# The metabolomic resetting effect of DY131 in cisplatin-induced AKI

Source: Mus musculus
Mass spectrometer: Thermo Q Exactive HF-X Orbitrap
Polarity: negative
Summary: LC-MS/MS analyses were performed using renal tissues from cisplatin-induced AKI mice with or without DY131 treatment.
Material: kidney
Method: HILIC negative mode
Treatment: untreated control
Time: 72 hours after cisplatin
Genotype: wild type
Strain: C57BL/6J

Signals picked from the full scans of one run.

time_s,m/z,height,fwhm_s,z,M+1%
178,237.061,1.0e5,6,-,-
179,592.364,1.3e5,9,2,98
179,78.958,9.2e4,13,-,-
179,156.000,6.8e4,4,-,-
181,123.901,1.2e5,10,-,-
181,507.271,1.2e5,4,-,-
182,450.205,1.9e5,4,-,-
182,168.012,1.5e5,5,-,-
182,233.005,1.3e5,4,-,-
182,396.071,1.2e5,3,-,-
183,178.017,2.5e5,11,-,-
183,840.531,1.5e5,10,-,-
184,96.969,2.3e5,7,-,-
185,402.128,2.5e5,4,-,-
186,826.549,1.4e5,9,-,-
187,137.985,2.4e5,5,-,-
187,245.093,1.6e5,11,-,-
187,103.002,1.6e5,12,-,-
189,327.180,2.4e5,43,-,-
189,339.115,2.0e5,3,-,-
189,200.014,1.1e5,4,-,-
190,197.092,2.2e5,8,-,-
190,204.069,1.1e5,4,-,-
191,132.867,1.9e5,6,-,-
192,164.838,6.3e4,5,-,-
192,259.022,6.2e4,4,-,-
193,845.629,1.8e5,8,1,56
193,847.642,1.6e5,5,-,-
193,168.913,1.3e5,5,-,-
193,248.092,1.2e5,11,-,-
193,149.044,2.2e5,7,-,-
193,311.168,2.1e5,16,-,-
193,142.068,1.5e5,4,-,-
193,325.183,1.3e5,21,-,-
193,71.013,1.3e5,4,-,-
193,724.484,6.1e4,7,-,-
194,137.939,2.2e5,5,-,-
194,137.023,2.0e5,5,-,-
194,193.071,9.2e4,11,-,-
194,616.864,8.1e4,5,-,-
